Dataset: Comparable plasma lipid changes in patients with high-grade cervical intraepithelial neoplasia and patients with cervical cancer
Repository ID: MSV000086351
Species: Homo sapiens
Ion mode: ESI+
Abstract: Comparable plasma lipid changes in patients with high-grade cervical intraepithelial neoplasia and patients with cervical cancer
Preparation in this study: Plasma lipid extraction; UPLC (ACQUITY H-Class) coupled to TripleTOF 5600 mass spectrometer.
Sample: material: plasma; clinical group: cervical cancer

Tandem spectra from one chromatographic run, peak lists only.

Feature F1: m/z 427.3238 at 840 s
    427.3226,999
    185.1192,89
    59.0603,44

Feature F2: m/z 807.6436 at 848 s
    807.6449,999
    807.6329,785
    807.6530,717
    788.6769,452
    788.6570,241
    788.6650,241
    788.6491,207
    788.6967,207
    788.6412,139

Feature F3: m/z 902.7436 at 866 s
    902.6823,999
    902.7205,716
    902.7332,691
    902.6102,688
    902.6398,688
    902.7418,672
    902.6950,660
    902.6611,654
    902.6696,633
    902.7036,561
    902.6271,447
    902.6526,447
    902.7629,410
    902.7545,366
    902.7714,283
    902.5889,239
    902.7842,169
    902.5762,144

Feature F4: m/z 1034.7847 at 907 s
    1034.7899,999
    1034.7808,789
    1034.7990,789
    1001.8057,100

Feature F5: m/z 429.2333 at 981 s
    429.2329,999
    59.0645,244

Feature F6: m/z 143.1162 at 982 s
    143.1190,999
    143.1140,625
    84.0842,313
    101.1085,313
    69.0678,123
    101.1028,123
    114.9797,123

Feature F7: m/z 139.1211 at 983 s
    139.1227,999
    80.9513,98
    97.0762,98
    97.0804,98
    57.0398,49
    78.9891,49
    81.9625,49
    95.0889,49
    96.9969,49
    97.0623,49
    97.0707,49
    97.1055,49
    97.9622,49
    109.0746,49
    120.9797,49
    121.1009,49
    124.0983,49

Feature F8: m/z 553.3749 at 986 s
    553.3716,999
    553.3782,950
    59.0701,98

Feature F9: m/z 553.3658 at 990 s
    553.3716,999
    553.3650,563
    493.1903,85
    495.3105,85

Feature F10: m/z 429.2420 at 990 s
    429.2356,999
    429.2473,400
    429.2415,266
    59.0615,64

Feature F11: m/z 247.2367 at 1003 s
    186.9907,999
    247.2394,999
    185.0117,699
    186.9965,699
    169.9623,500

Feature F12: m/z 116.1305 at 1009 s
    74.0996,999
    72.0836,46

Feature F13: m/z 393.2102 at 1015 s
    393.2140,999
    393.2056,521
    150.0254,161
    151.0290,121
    59.0645,78
    113.1340,78
    114.1356,78
    149.0233,78
    167.0331,78

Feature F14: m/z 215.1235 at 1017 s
    59.0623,999
    215.1230,999
    215.1271,890
    156.9497,445
    156.9444,337
    173.0911,337
    59.0721,217
    157.0311,217
    173.1301,217
    197.1205,217

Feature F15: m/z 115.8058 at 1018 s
    74.0995,999
    72.0823,52

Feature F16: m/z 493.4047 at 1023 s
    435.2690,999
    435.2601,621
    435.2542,523
    435.2778,523
    493.4069,238
    102.1297,145
    329.2404,93

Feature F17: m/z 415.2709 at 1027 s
    415.2739,999
    415.2653,865
    355.0835,89
    357.1392,89

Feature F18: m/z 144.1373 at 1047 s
    144.1365,999
    144.1399,777
    60.0481,277
    102.0924,277
    57.0750,109
    59.0624,109
    59.0668,109
    60.0547,109
    74.0995,109
    102.1295,109

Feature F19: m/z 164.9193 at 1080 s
    164.9187,999
    164.9169,599
    164.9205,439
    164.9223,439
    95.0837,39
    103.0429,39
    119.0545,39
    119.0869,39
    123.1028,39
    124.0310,39
    132.0688,39
    137.0957,39
    148.0837,39

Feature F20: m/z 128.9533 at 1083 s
    128.9550,999
    128.9502,693
    87.0588,214
    84.9662,84
    87.0522,84
    59.0528,42
    84.0829,42
    85.1095,42
    86.0938,42
    87.1009,42

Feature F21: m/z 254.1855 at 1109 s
    254.1835,999
    59.0645,250
    84.0814,250
    125.0744,250
    153.1026,250
    167.1228,250
    170.0580,250
    170.0930,250
    194.9230,250
    195.1815,250

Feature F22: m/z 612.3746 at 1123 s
    355.0575,999
    550.7736,999
    133.0235,500
    141.0376,500

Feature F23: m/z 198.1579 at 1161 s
    198.1599,999
    156.0752,576
    157.0316,576
    198.1559,576
    114.0349,384
    156.9395,384
    157.0227,384
    68.0489,192

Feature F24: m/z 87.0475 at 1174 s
    87.0480,999
    59.0526,645
    59.0472,322
    59.0602,322
    70.0646,322

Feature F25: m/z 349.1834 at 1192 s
    349.1864,999
    349.1785,945
    113.0590,162
